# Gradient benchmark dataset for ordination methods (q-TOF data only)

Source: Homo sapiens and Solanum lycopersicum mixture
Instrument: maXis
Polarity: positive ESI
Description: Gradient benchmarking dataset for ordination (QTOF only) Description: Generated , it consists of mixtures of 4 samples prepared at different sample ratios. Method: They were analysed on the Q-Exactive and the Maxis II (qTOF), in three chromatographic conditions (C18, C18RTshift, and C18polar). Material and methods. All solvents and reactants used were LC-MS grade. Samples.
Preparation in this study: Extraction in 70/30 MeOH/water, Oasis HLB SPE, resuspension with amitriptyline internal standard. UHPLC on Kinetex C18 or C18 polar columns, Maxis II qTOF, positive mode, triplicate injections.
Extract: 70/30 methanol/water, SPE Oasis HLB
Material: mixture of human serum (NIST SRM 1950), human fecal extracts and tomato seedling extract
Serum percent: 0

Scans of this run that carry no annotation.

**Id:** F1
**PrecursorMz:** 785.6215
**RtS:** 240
#M/Z;Abundance
392.294;112
391.279;216
375.286;59
374.278;255
373.273;558
358.280;205
357.282;999
356.295;526
355.264;530
339.269;131
337.252;106
328.269;125
327.270;225
321.258;71
310.260;62
309.259;115
215.177;57
184.074;115
END

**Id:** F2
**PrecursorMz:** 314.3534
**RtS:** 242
#M/Z;Abundance
312.325;116
312.233;200
298.298;89
187.224;157
186.223;999
184.209;83
175.187;83
174.187;690
172.169;178
156.173;180
122.029;82
END

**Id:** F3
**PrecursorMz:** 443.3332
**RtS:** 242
#M/Z;Abundance
441.295;238
275.229;58
271.207;77
252.129;73
229.125;82
205.117;67
191.106;295
161.136;69
159.117;83
152.078;88
151.150;77
151.074;999
151.042;79
149.091;157
144.084;67
123.041;93
119.086;61
111.045;70
END

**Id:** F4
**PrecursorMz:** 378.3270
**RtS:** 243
#M/Z;Abundance
335.321;25
334.321;144
333.309;105
332.305;400
318.299;28
317.296;70
307.299;37
306.299;182
305.294;999
240.270;33
137.060;44
136.092;24
122.081;30
95.060;63
END

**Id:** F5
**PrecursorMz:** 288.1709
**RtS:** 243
#M/Z;Abundance
203.070;26
190.965;21
185.073;22
161.060;44
153.116;39
152.106;32
146.070;20
139.095;62
138.092;284
136.048;66
136.021;22
135.120;22
135.044;999
133.099;43
131.048;59
121.098;21
109.096;25
107.049;38
END

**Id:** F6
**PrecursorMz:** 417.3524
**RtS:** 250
#M/Z;Abundance
381.315;764
357.281;396
273.222;376
253.195;385
215.180;594
213.163;612
211.148;999
201.164;366
197.131;386
187.148;425
171.118;468
169.100;627
161.130;538
159.117;627
147.115;788
145.098;405
135.116;436
109.101;540
END

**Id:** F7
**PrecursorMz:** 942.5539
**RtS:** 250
#M/Z;Abundance
842.404;203
700.319;147
682.315;176
615.306;185
614.309;229
613.297;678
501.219;240
500.217;999
472.223;246
388.139;191
387.135;976
359.139;198
290.081;691
260.159;202
176.042;159
171.115;208
155.070;144
143.118;145
END

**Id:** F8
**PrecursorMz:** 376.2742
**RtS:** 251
#M/Z;Abundance
357.278;199
303.193;116
302.187;999
293.188;594
292.203;845
275.176;288
218.130;255
215.179;153
209.128;693
208.145;180
201.162;132
187.147;127
161.132;204
147.115;218
145.100;124
135.115;294
133.101;152
95.085;112
END

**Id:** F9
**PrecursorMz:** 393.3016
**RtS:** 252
#M/Z;Abundance
378.267;41
377.263;269
376.260;999
376.190;28
376.162;24
358.246;44
303.200;28
302.184;233
302.115;26
293.186;92
292.201;158
275.175;49
219.110;24
218.129;45
209.129;97
191.117;26
161.127;28
121.100;32
END

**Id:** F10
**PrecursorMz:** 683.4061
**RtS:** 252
#M/Z;Abundance
681.497;60
680.298;39
563.265;55
399.242;133
398.239;999
378.150;245
376.265;50
355.160;39
347.145;39
243.089;51
189.169;51
168.100;54
162.110;61
159.115;114
END

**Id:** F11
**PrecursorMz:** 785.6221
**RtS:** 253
#M/Z;Abundance
375.289;76
359.285;38
358.283;262
357.279;999
340.273;46
339.269;164
321.256;39
261.185;20
247.170;28
243.209;24
235.168;24
221.153;33
215.178;25
195.136;28
161.131;27
147.116;22
135.115;45
END

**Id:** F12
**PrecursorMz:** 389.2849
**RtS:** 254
#M/Z;Abundance
353.250;194
326.255;194
325.251;754
229.161;119
216.182;130
215.180;999
215.143;128
213.162;112
211.145;111
199.146;207
187.149;112
173.132;186
159.117;249
147.118;112
145.102;181
133.102;139
119.088;138
107.084;161
END

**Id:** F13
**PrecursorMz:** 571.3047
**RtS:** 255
#M/Z;Abundance
569.347;33
465.253;33
448.238;43
447.252;35
413.271;36
288.147;61
287.147;127
286.145;999
202.058;95
201.054;592
187.076;32
173.092;42
152.068;38
145.062;74
143.045;47
141.091;36
135.044;110
112.075;53
END

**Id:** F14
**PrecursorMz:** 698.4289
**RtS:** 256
#M/Z;Abundance
415.269;29
414.270;189
413.265;999
309.130;102
308.126;596
END

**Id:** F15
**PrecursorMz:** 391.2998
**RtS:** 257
#M/Z;Abundance
356.266;107
355.263;464
337.253;216
319.242;98
310.261;206
309.258;999
227.179;143
215.179;247
213.164;209
201.163;216
199.148;311
185.131;100
161.132;115
159.117;147
149.132;206
147.116;161
145.101;607
133.101;107
END

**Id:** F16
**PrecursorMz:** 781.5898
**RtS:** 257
#M/Z;Abundance
392.288;92
391.285;330
375.282;33
374.277;286
373.274;999
357.268;30
356.267;252
355.263;986
338.255;61
337.253;245
327.268;35
319.242;42
310.261;167
309.258;682
245.154;40
215.180;42
145.100;41
END

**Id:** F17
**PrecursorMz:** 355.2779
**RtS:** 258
#M/Z;Abundance
310.264;192
309.257;999
215.181;114
213.164;129
201.164;177
199.149;318
187.149;130
185.131;107
173.130;110
159.117;180
157.102;148
149.132;246
147.115;288
146.104;142
145.101;747
133.101;192
131.083;135
107.085;174
END

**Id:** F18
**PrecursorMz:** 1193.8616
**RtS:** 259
#M/Z;Abundance
804.517;34
803.554;54
431.275;29
415.272;30
414.272;199
413.266;999
410.084;23
409.179;69
395.190;37
295.106;25
289.040;25
257.132;25
213.111;34
191.090;25
173.080;77
156.074;31
155.070;158
99.049;30
END

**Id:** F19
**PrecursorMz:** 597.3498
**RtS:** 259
#M/Z;Abundance
595.355;124
580.310;106
474.255;95
473.252;405
472.246;999
388.198;82
387.198;239
386.181;126
385.175;434
345.172;81
285.160;246
284.122;74
259.143;248
257.166;615
245.168;71
180.106;106
166.086;76
126.089;129
END

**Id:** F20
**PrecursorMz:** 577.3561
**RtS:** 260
#M/Z;Abundance
545.315;300
545.256;79
527.301;88
471.252;89
422.237;338
421.234;712
421.173;80
420.227;999
403.224;107
377.246;192
362.221;181
361.218;113
348.209;133
301.158;136
257.158;107
255.146;195
240.157;125
225.102;100
END

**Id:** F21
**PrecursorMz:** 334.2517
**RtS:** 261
#M/Z;Abundance
261.231;74
231.133;49
224.198;199
163.075;50
151.070;64
149.059;65
140.105;70
132.089;46
129.102;49
126.088;70
124.046;185
123.043;999
121.101;48
113.073;48
112.074;92
112.049;49
86.089;122
79.054;48
END

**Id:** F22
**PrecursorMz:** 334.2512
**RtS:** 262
#M/Z;Abundance
249.146;48
224.203;105
210.186;43
175.069;25
163.079;62
154.121;60
149.059;57
147.079;23
140.105;65
137.057;28
131.049;29
125.053;26
124.046;105
123.044;999
113.079;27
112.076;132
107.050;35
86.096;507
END

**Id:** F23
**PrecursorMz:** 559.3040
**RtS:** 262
#M/Z;Abundance
500.376;528
475.196;409
474.191;999
446.200;341
412.321;296
389.102;176
361.108;558
333.114;249
326.140;582
298.144;789
273.221;454
225.054;204
213.056;220
201.054;370
192.103;384
166.086;334
161.134;168
112.074;304
END

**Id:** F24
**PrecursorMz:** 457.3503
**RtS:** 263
#M/Z;Abundance
455.313;999
414.271;39
413.269;75
285.246;38
253.200;61
201.168;43
197.135;46
189.127;53
177.097;51
173.131;45
166.096;52
165.090;593
163.149;71
161.127;67
149.093;101
133.102;57
123.044;64
121.104;69
END

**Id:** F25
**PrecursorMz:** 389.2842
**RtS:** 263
#M/Z;Abundance
371.260;183
353.249;257
335.237;221
326.256;216
325.253;988
307.243;346
243.138;157
213.165;401
211.149;262
199.148;344
197.132;240
185.133;160
161.132;207
159.117;213
157.100;147
147.117;999
145.101;461
133.101;157
END

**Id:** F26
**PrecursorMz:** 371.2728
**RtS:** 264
#M/Z;Abundance
326.258;203
325.252;563
307.243;281
243.138;152
213.164;334
211.150;270
201.162;160
199.148;649
197.133;321
185.132;259
173.131;179
161.133;215
159.117;223
157.101;234
147.117;999
145.100;652
133.101;201
119.086;224
END

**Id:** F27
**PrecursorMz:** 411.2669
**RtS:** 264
#M/Z;Abundance
350.306;317
325.254;314
319.285;437
318.279;999
285.235;388
253.198;358
224.152;291
213.162;278
205.089;322
197.131;439
194.113;442
181.111;447
175.110;322
167.092;910
147.117;432
135.083;289
119.081;391
91.052;314
END

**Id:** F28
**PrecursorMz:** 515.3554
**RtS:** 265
#M/Z;Abundance
513.363;290
499.348;135
498.331;334
497.327;999
485.394;91
458.323;119
446.232;105
445.220;175
351.252;235
333.236;116
273.227;105
271.135;107
255.209;119
203.079;82
187.151;86
165.091;91
161.133;93
147.117;105
END

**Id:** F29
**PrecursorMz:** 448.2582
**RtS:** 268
#M/Z;Abundance
439.171;60
421.164;101
407.211;62
406.206;190
405.199;999
387.188;107
325.240;92
317.253;78
308.941;81
286.242;75
285.242;737
255.211;56
195.002;270
190.964;79
177.091;53
145.103;56
120.966;119
119.084;57
END

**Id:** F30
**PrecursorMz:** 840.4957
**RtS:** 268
#M/Z;Abundance
449.241;48
448.244;320
438.196;35
437.196;93
427.253;77
426.261;295
409.266;51
408.251;167
406.204;80
405.200;340
365.206;136
286.243;184
285.243;999
254.248;93
216.061;30
198.055;58
180.098;34
155.012;61
END

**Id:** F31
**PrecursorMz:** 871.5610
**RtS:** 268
#M/Z;Abundance
448.242;132
439.199;29
438.196;227
437.193;999
426.259;55
405.203;104
285.241;112
END

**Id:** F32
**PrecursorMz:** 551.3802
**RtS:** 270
#M/Z;Abundance
549.353;35
424.264;37
305.184;44
303.172;69
301.190;38
300.180;73
299.172;85
259.183;115
247.171;31
181.106;119
180.102;999
175.150;28
137.113;50
136.111;239
126.091;32
124.071;64
121.068;25
95.011;24
END

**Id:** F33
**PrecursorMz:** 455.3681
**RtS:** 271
#M/Z;Abundance
285.242;386
282.244;218
236.236;289
203.180;209
201.164;999
191.179;574
189.165;434
187.150;395
163.150;200
159.116;366
149.129;248
147.122;188
145.099;238
135.116;188
119.085;567
107.087;269
105.069;254
95.084;197
END

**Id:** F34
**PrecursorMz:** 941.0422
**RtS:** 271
#M/Z;Abundance
849.388;77
720.358;36
646.359;37
503.370;126
499.291;95
428.254;55
410.248;38
316.153;69
299.143;35
298.136;76
209.093;187
200.141;33
188.111;146
187.108;999
159.080;57
156.072;36
136.074;41
129.102;80
END

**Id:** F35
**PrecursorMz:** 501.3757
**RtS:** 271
#M/Z;Abundance
499.327;999
498.364;415
485.364;886
458.295;328
338.274;324
337.262;418
315.194;332
237.112;479
205.007;343
204.088;336
203.179;539
201.136;377
187.039;347
167.100;588
148.123;377
147.110;343
137.061;392
123.081;317
END

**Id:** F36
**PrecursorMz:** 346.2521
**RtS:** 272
#M/Z;Abundance
273.156;37
271.091;32
254.252;34
236.200;38
189.093;52
185.091;40
175.075;45
173.096;46
173.058;38
163.075;70
150.059;38
149.061;102
145.068;42
124.048;74
123.044;999
107.047;52
103.052;44
98.061;41
END

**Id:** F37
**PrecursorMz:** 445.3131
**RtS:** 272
#M/Z;Abundance
428.287;327
427.284;999
409.274;606
391.261;233
331.227;377
301.176;351
283.172;194
267.176;193
265.160;241
245.152;254
227.142;402
213.127;220
203.142;270
181.124;322
165.127;204
159.079;227
149.096;265
109.065;210
END

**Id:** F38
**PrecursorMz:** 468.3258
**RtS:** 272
#M/Z;Abundance
468.325;51
466.338;109
466.255;44
306.271;42
285.237;74
223.119;79
205.162;40
201.163;34
199.145;47
191.096;40
184.073;999
178.088;37
177.087;59
175.150;53
151.076;68
104.107;201
93.071;60
86.097;84
END

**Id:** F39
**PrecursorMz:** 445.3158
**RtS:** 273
#M/Z;Abundance
428.288;343
427.283;999
409.274;613
391.265;257
331.228;284
313.218;247
311.199;251
301.182;240
283.169;279
265.157;286
227.143;356
183.119;214
181.122;205
173.094;301
165.129;341
163.112;216
121.063;223
109.065;197
END

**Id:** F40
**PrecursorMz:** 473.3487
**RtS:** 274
#M/Z;Abundance
471.303;103
471.271;92
445.299;97
233.153;430
219.140;280
189.162;179
188.155;120
187.149;297
178.163;139
177.163;999
175.149;166
173.129;317
165.091;93
161.137;88
159.117;147
149.132;124
121.099;149
107.087;90
END

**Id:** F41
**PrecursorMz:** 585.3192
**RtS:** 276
#M/Z;Abundance
582.321;134
558.013;210
500.204;161
301.161;240
300.156;999
287.148;133
286.143;893
216.072;153
215.070;978
202.056;142
201.056;689
187.076;295
173.058;341
169.065;419
145.059;166
141.069;180
135.044;172
112.077;551
END

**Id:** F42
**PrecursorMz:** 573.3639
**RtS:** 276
#M/Z;Abundance
514.385;45
448.256;37
328.172;57
327.167;275
323.176;42
322.310;29
316.171;155
315.168;581
313.149;61
282.163;52
281.163;142
273.226;44
238.253;76
203.092;60
202.085;999
184.072;32
148.073;150
146.059;159
END

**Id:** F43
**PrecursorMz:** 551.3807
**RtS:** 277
#M/Z;Abundance
427.273;26
426.276;111
301.192;75
300.183;20
260.184;50
259.180;302
181.104;86
180.101;999
137.115;47
136.111;508
134.095;22
124.076;45
END

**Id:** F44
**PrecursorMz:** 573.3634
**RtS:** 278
#M/Z;Abundance
551.284;110
533.281;31
514.390;47
505.279;36
448.250;43
328.173;88
327.167;331
323.173;101
316.171;157
315.168;997
283.177;45
281.162;178
273.224;42
269.164;81
203.086;147
202.084;999
148.072;252
146.059;133
END

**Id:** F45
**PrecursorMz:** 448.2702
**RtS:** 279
#M/Z;Abundance
413.308;283
402.245;278
388.230;225
342.226;183
287.200;211
192.030;136
189.164;190
185.132;129
177.090;133
159.116;212
157.099;127
145.101;214
143.084;144
137.058;132
133.101;149
132.010;999
131.083;197
105.070;216
END

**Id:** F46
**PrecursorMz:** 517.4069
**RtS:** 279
#M/Z;Abundance
515.369;451
489.380;71
488.377;341
487.377;999
449.268;50
351.212;41
349.181;37
264.267;231
252.243;37
237.149;41
216.184;54
202.015;39
187.148;49
184.079;70
157.101;38
149.142;37
131.086;39
95.082;38
END

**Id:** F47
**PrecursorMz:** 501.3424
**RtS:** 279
#M/Z;Abundance
499.340;792
498.327;153
486.365;164
485.373;191
483.302;159
446.295;162
379.275;154
378.251;692
377.242;861
376.242;999
362.224;881
337.271;472
334.191;194
195.002;207
187.148;262
161.135;151
159.118;146
121.100;164
END

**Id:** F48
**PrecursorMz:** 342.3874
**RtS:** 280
#M/Z;Abundance
203.219;175
202.216;622
202.176;77
187.226;219
186.221;999
184.204;408
145.065;97
133.062;95
129.070;88
END

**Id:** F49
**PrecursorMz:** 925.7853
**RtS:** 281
#M/Z;Abundance
923.000;79
922.008;164
723.348;91
584.289;102
583.284;208
484.220;212
456.227;117
371.137;333
343.142;144
313.226;80
313.184;101
299.258;240
298.142;178
209.094;95
187.107;999
187.074;102
171.117;87
129.101;146
END

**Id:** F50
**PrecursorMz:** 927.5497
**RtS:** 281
#M/Z;Abundance
723.343;96
652.315;143
583.288;429
499.290;177
485.228;171
484.224;488
456.231;137
371.139;515
359.231;106
343.141;196
299.258;152
274.082;231
260.160;172
209.091;99
187.108;999
183.148;147
171.113;170
129.101;154
END

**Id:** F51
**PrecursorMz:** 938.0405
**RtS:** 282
#M/Z;Abundance
670.325;67
583.294;97
501.358;101
499.286;69
484.225;149
456.229;54
372.141;64
371.141;73
316.148;55
299.258;87
298.138;57
274.088;56
242.183;63
209.094;121
188.106;57
187.107;999
155.072;53
129.101;142
END

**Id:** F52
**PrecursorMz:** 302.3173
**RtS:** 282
#M/Z;Abundance
286.296;240
284.292;999
220.884;209
125.001;145
106.083;293
END

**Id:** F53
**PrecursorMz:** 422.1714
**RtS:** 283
#M/Z;Abundance
345.181;21
344.177;125
343.165;42
342.162;94
328.146;29
300.115;24
285.158;42
284.155;209
282.142;29
271.144;158
270.140;999
257.131;34
256.123;85
255.114;23
242.108;72
241.101;26
201.082;44
END

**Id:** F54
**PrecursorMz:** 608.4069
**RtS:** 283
#M/Z;Abundance
606.431;56
480.145;55
336.134;111
335.125;866
308.144;71
301.157;125
287.159;100
286.152;999
274.145;71
273.144;737
251.113;55
242.154;63
217.129;68
199.117;279
182.090;148
171.123;255
171.081;62
157.102;131
END

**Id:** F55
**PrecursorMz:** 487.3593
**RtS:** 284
#M/Z;Abundance
485.326;999
423.321;372
337.273;942
299.250;613
295.235;411
215.177;492
205.124;549
201.164;400
189.163;436
179.144;375
179.070;393
173.133;489
171.118;641
161.131;439
119.084;517
109.101;500
109.075;468
107.083;521
END

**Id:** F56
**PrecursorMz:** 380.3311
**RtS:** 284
#M/Z;Abundance
348.299;204
319.280;210
318.275;400
257.163;288
194.118;303
189.170;217
183.114;231
180.101;597
173.090;202
167.173;198
167.095;999
157.104;244
143.090;208
133.098;210
131.085;231
119.087;198
105.071;244
91.057;198
END

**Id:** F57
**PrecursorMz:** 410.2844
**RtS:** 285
#M/Z;Abundance
357.284;24
341.044;20
336.233;70
271.213;25
257.267;53
256.266;119
249.110;20
239.257;158
238.253;999
191.104;31
175.114;21
155.011;46
145.103;23
121.061;23
108.078;20
END

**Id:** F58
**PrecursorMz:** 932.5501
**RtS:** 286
#M/Z;Abundance
720.364;51
528.304;43
501.321;123
500.288;54
499.291;83
448.253;78
316.156;72
311.259;79
299.255;77
298.144;41
209.092;109
191.107;38
189.110;54
188.107;55
187.107;999
181.097;58
165.089;44
129.101;148
END

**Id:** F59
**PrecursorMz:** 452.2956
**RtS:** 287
#M/Z;Abundance
449.257;72
431.246;49
358.286;62
357.279;273
312.260;217
311.258;999
281.268;56
280.264;213
275.202;41
219.212;43
201.162;49
191.106;66
177.088;97
155.009;51
149.132;62
135.117;66
121.102;41
109.101;54
END

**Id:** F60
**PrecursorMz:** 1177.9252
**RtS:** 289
#M/Z;Abundance
786.595;54
785.592;108
767.581;22
376.293;40
375.290;166
359.286;28
358.282;256
357.279;999
339.269;62
END

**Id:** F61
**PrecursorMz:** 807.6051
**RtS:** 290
#M/Z;Abundance
434.299;30
433.292;128
417.288;34
416.286;267
415.282;999
414.270;85
413.266;270
357.278;40
END

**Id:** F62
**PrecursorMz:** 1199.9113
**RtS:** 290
#M/Z;Abundance
808.574;40
807.572;83
434.297;38
433.292;141
417.286;29
416.285;277
415.282;999
414.270;45
413.267;164
END

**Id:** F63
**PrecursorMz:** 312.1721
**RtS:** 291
#M/Z;Abundance
228.073;59
227.070;367
200.080;36
199.075;226
198.064;33
197.060;310
170.068;128
169.065;999
161.059;30
159.044;34
142.073;93
141.069;775
138.090;35
131.048;109
115.054;31
112.075;34
103.052;48
END

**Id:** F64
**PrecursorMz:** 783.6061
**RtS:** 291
#M/Z;Abundance
375.279;24
374.277;126
373.273;442
358.283;97
357.278;384
356.266;261
355.264;999
339.267;44
338.256;103
337.253;328
319.243;43
285.222;22
247.170;23
213.162;23
195.137;20
END

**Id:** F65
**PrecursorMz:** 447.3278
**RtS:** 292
#M/Z;Abundance
430.299;178
429.299;637
412.294;190
411.289;709
316.233;252
315.231;999
297.222;500
279.212;299
187.146;360
173.133;406
163.112;180
159.120;295
157.099;196
151.077;200
147.118;186
145.100;327
133.100;258
95.084;235
END

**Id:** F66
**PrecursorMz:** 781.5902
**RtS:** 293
#M/Z;Abundance
413.270;41
393.261;35
390.324;43
374.276;104
373.274;352
358.280;62
357.277;297
357.241;43
356.266;264
355.264;999
338.259;140
337.254;425
334.142;101
319.237;51
285.214;36
229.155;41
213.168;35
184.073;72
END

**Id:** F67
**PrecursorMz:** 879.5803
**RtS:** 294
#M/Z;Abundance
518.391;24
488.337;23
487.341;78
485.236;31
442.292;27
441.283;93
440.276;580
423.264;53
422.268;173
379.223;90
300.258;186
299.259;999
268.266;98
216.062;48
155.072;45
155.010;21
127.079;23
79.053;20
END

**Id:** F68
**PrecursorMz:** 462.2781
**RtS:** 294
#M/Z;Abundance
459.342;175
420.218;119
419.217;999
401.203;130
300.266;69
299.258;728
266.288;112
240.267;215
215.178;72
203.144;69
195.002;282
190.966;70
176.990;78
165.091;204
159.117;92
151.077;276
149.095;211
120.963;81
END

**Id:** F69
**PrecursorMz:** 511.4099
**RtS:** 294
#M/Z;Abundance
494.384;72
493.379;207
476.365;71
475.369;420
457.358;189
340.275;86
339.266;243
322.260;56
321.260;216
297.223;60
229.195;60
229.160;116
215.182;73
213.166;65
162.110;147
161.136;54
138.108;66
137.106;999
END

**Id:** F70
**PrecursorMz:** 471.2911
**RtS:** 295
#M/Z;Abundance
300.260;200
299.258;999
243.231;21
201.163;36
173.021;63
155.010;133
123.116;55
109.099;34
98.984;76
END

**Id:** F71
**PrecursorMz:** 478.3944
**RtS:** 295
#M/Z;Abundance
475.349;33
215.180;25
205.119;55
193.096;26
190.960;26
189.128;33
188.109;29
177.089;38
165.090;188
151.071;31
149.096;101
147.112;29
133.100;54
132.101;172
123.113;26
111.077;38
105.106;33
104.106;999
END

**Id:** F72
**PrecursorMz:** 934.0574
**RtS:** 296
#M/Z;Abundance
737.368;149
598.310;213
597.307;568
485.226;322
484.223;999
483.291;116
456.227;403
412.253;140
372.142;150
371.139;966
359.228;149
343.143;225
274.085;231
260.160;116
187.108;744
171.112;253
143.116;142
129.101;194
END

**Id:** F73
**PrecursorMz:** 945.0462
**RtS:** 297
#M/Z;Abundance
877.511;146
764.422;145
666.330;132
622.360;131
598.320;190
597.303;491
485.223;274
484.219;903
456.226;313
372.144;233
371.137;999
343.151;277
274.084;297
270.183;130
260.162;131
211.146;150
201.122;991
171.110;164
END

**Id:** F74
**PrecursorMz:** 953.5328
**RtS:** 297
#M/Z;Abundance
944.012;39
644.004;99
597.310;77
517.319;39
493.257;68
485.221;41
484.228;138
467.202;42
456.225;132
372.147;62
371.140;346
352.150;60
343.142;139
335.144;179
334.140;999
274.084;163
156.075;43
155.074;53
END
